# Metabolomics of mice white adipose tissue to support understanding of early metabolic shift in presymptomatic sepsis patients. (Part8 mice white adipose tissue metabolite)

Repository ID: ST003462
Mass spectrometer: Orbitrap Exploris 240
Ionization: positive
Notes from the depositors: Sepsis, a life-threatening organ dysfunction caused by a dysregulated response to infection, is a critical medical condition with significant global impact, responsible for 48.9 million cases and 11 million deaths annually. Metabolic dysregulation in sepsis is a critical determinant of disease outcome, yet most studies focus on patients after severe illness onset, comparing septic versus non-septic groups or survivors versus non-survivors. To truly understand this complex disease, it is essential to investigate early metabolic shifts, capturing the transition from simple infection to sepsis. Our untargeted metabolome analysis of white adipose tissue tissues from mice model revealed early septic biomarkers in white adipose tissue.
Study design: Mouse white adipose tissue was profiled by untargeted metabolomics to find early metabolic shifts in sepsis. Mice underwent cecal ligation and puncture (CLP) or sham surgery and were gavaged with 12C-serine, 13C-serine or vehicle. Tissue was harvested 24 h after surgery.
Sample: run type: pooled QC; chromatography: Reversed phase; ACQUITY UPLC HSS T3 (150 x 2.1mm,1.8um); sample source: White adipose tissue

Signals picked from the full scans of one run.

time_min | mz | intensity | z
12.94 | 595.371 | 7.2e4 | -
12.94 | 265.253 | 7.1e4 | -
12.96 | 672.526 | 1.3e5 | -
12.97 | 190.988 | 9.0e4 | -
12.97 | 477.301 | 8.7e4 | -
12.97 | 153.127 | 8.3e4 | -
12.97 | 150.112 | 8.0e4 | -
12.97 | 361.222 | 7.9e4 | -
12.97 | 199.126 | 7.3e4 | -
12.97 | 434.852 | 7.2e4 | -
12.98 | 408.368 | 1.4e5 | -
12.99 | 297.242 | 7.5e4 | -
12.99 | 565.855 | 7.0e4 | -
12.99 | 97.101 | 7.0e4 | -
13.01 | 543.842 | 1.0e5 | -
13.01 | 257.248 | 1.0e5 | -
13.01 | 373.310 | 7.0e4 | -
13.01 | 431.777 | 6.9e4 | -
13.02 | 362.326 | 3.3e5 | -
13.02 | 388.323 | 1.0e5 | -
13.02 | 119.086 | 7.5e4 | -
13.03 | 239.237 | 2.6e5 | -
13.03 | 683.543 | 2.1e5 | 1
13.03 | 374.307 | 2.0e5 | -
13.03 | 628.499 | 1.7e5 | -
13.03 | 393.278 | 9.2e4 | -
13.04 | 115.039 | 1.3e5 | -
13.04 | 379.263 | 1.1e5 | -
13.04 | 272.258 | 8.3e4 | -
13.04 | 103.050 | 7.8e4 | -
13.04 | 246.178 | 6.9e4 | -
13.04 | 533.341 | 6.9e4 | -
13.05 | 439.379 | 7.0e4 | -
13.06 | 584.473 | 2.3e5 | 1
13.06 | 270.279 | 1.5e5 | -
13.06 | 532.711 | 8.3e4 | -
13.07 | 158.962 | 7.2e4 | -
13.07 | 206.988 | 7.0e4 | -
13.07 | 207.159 | 6.9e4 | -
13.07 | 529.332 | 6.9e4 | -
13.08 | 716.553 | 9.7e4 | -
13.08 | 760.581 | 8.5e4 | -
13.08 | 85.101 | 7.6e4 | -
13.09 | 127.075 | 9.0e4 | -
13.09 | 804.489 | 7.7e4 | -
13.09 | 653.407 | 7.4e4 | -
13.11 | 631.392 | 7.6e4 | -
13.11 | 579.361 | 7.6e4 | -
13.11 | 133.959 | 7.2e4 | -
13.11 | 184.133 | 7.2e4 | -
13.12 | 540.447 | 2.4e5 | 1
13.13 | 213.185 | 8.1e4 | -
13.13 | 88.022 | 7.1e4 | -
13.14 | 87.078 | 2.9e5 | -
13.14 | 429.369 | 9.1e4 | -
13.15 | 87.084 | 2.4e5 | -
13.16 | 230.183 | 7.0e4 | -
13.17 | 380.337 | 8.4e4 | -
13.17 | 521.829 | 8.3e4 | -
13.17 | 172.170 | 6.9e4 | -
13.18 | 496.421 | 2.6e5 | 1
13.18 | 672.525 | 1.5e5 | 1
13.18 | 150.112 | 6.9e4 | -
13.19 | 243.195 | 7.9e4 | -
13.19 | 237.221 | 6.9e4 | -
13.20 | 441.298 | 9.5e4 | -
13.20 | 207.159 | 7.9e4 | -
13.20 | 119.086 | 6.9e4 | -
13.21 | 628.499 | 1.8e5 | 1
13.21 | 491.309 | 9.4e4 | -
13.23 | 158.118 | 7.3e4 | -
13.23 | 230.890 | 7.0e4 | -
13.25 | 237.185 | 7.7e4 | -
13.27 | 408.368 | 8.7e4 | -
13.27 | 361.222 | 8.2e4 | -
13.27 | 336.326 | 7.4e4 | -
13.27 | 489.314 | 6.9e4 | -
13.28 | 619.527 | 9.1e4 | -
13.28 | 369.384 | 7.4e4 | -
13.28 | 172.170 | 7.0e4 | -
13.29 | 584.473 | 2.5e5 | 1
13.31 | 541.450 | 9.2e4 | -
13.31 | 331.889 | 8.3e4 | -
13.31 | 125.032 | 7.4e4 | -
13.31 | 185.154 | 7.0e4 | -
13.32 | 139.075 | 8.6e4 | -
13.35 | 540.447 | 2.7e5 | -
13.35 | 291.195 | 8.2e4 | -
13.36 | 213.185 | 8.2e4 | -
13.38 | 84.044 | 8.4e4 | -
13.39 | 496.421 | 2.7e5 | 1
13.40 | 415.211 | 7.6e4 | -
13.40 | 197.117 | 6.9e4 | -
13.41 | 143.107 | 7.1e4 | -
13.42 | 612.468 | 1.0e5 | -
13.43 | 408.368 | 1.1e5 | -
13.43 | 469.295 | 7.2e4 | -
13.44 | 452.395 | 2.3e5 | 1
13.44 | 719.703 | 9.4e4 | -
13.46 | 701.410 | 8.0e4 | -
13.46 | 433.332 | 7.9e4 | -
13.46 | 67.054 | 7.2e4 | -
13.46 | 565.855 | 7.1e4 | -
13.47 | 331.889 | 7.6e4 | -
13.49 | 568.442 | 1.2e5 | -
13.49 | 593.442 | 7.4e4 | -
13.49 | 297.242 | 6.9e4 | -
13.51 | 528.768 | 7.1e4 | -
13.51 | 694.496 | 7.1e4 | -
13.52 | 549.507 | 7.4e4 | -
13.52 | 434.852 | 7.0e4 | -
13.54 | 427.391 | 2.0e5 | -
13.54 | 543.842 | 8.1e4 | -
13.54 | 691.350 | 7.4e4 | -
13.54 | 557.850 | 7.1e4 | -
13.55 | 181.987 | 7.0e4 | -
13.55 | 270.279 | 7.0e4 | -
13.56 | 303.289 | 1.5e5 | -
13.56 | 359.243 | 8.3e4 | -
13.58 | 103.050 | 7.1e4 | -
13.58 | 175.036 | 6.9e4 | -
13.58 | 508.457 | 6.8e4 | -
13.59 | 760.463 | 1.1e5 | -
13.59 | 760.580 | 1.0e5 | -
13.60 | 524.416 | 1.1e5 | -
13.60 | 155.047 | 6.9e4 | -
13.61 | 703.214 | 9.1e4 | -
13.62 | 87.083 | 3.6e5 | -
13.62 | 87.085 | 1.4e5 | -
13.62 | 702.214 | 1.1e5 | -
13.62 | 365.303 | 7.2e4 | -
13.63 | 331.889 | 7.1e4 | -
13.64 | 491.309 | 9.6e4 | -
13.64 | 103.075 | 7.1e4 | -
13.66 | 716.553 | 1.2e5 | -
13.66 | 350.327 | 7.7e4 | -
13.66 | 237.185 | 7.5e4 | -
13.66 | 469.329 | 7.5e4 | -
13.66 | 206.988 | 7.0e4 | -
13.67 | 480.390 | 7.7e4 | -
13.67 | 246.178 | 7.5e4 | -
13.67 | 503.799 | 7.2e4 | -
13.69 | 213.185 | 7.2e4 | -
13.71 | 183.174 | 7.7e4 | -
13.72 | 579.361 | 7.8e4 | -
13.72 | 521.773 | 7.6e4 | -
13.72 | 326.147 | 7.0e4 | -
13.73 | 672.526 | 1.9e5 | 1
13.73 | 388.355 | 7.5e4 | -
13.73 | 85.101 | 7.3e4 | -
13.73 | 367.376 | 7.0e4 | -
13.74 | 215.126 | 7.5e4 | -
13.75 | 187.096 | 7.0e4 | -
13.75 | 470.812 | 6.9e4 | -
13.76 | 340.394 | 1.3e5 | -
13.76 | 431.778 | 7.9e4 | -
13.76 | 361.222 | 7.4e4 | -
13.77 | 366.373 | 2.8e5 | -
13.77 | 464.431 | 7.3e4 | -
13.78 | 628.499 | 2.3e5 | 1
13.78 | 379.282 | 7.1e4 | -
13.82 | 125.032 | 7.8e4 | -
13.82 | 434.852 | 7.3e4 | -
13.83 | 281.246 | 1.2e5 | -
13.84 | 584.473 | 2.8e5 | 1
13.84 | 253.180 | 8.1e4 | -
13.85 | 532.710 | 7.0e4 | -
13.87 | 694.496 | 7.4e4 | -
13.87 | 230.890 | 7.2e4 | -
13.88 | 193.122 | 8.8e4 | -
13.88 | 135.117 | 7.7e4 | -
13.88 | 135.102 | 7.5e4 | -
13.89 | 477.301 | 8.9e4 | -
13.89 | 631.393 | 8.6e4 | -
13.91 | 540.447 | 3.1e5 | 1
13.91 | 323.916 | 8.2e4 | -
13.92 | 471.795 | 8.8e4 | -
13.92 | 521.773 | 8.5e4 | -
13.92 | 587.868 | 7.2e4 | -
13.93 | 440.267 | 7.2e4 | -
13.94 | 308.295 | 1.0e5 | -
13.94 | 402.358 | 6.9e4 | -
13.95 | 225.185 | 7.0e4 | -
13.96 | 557.348 | 1.0e5 | -
13.97 | 136.990 | 8.4e4 | -
13.97 | 127.112 | 7.9e4 | -
13.97 | 609.881 | 7.3e4 | -
13.98 | 496.421 | 3.4e5 | 1
13.98 | 549.507 | 7.5e4 | -
14.00 | 87.077 | 2.5e5 | -
14.00 | 115.039 | 1.2e5 | -
14.00 | 700.427 | 7.1e4 | -
14.03 | 650.307 | 9.7e4 | -
14.04 | 670.233 | 2.5e5 | -
14.04 | 199.126 | 7.2e4 | -
14.04 | 467.301 | 6.9e4 | -
14.05 | 452.395 | 3.2e5 | 1
14.05 | 103.050 | 7.2e4 | -
14.05 | 199.133 | 6.9e4 | -
14.06 | 303.289 | 2.5e5 | -
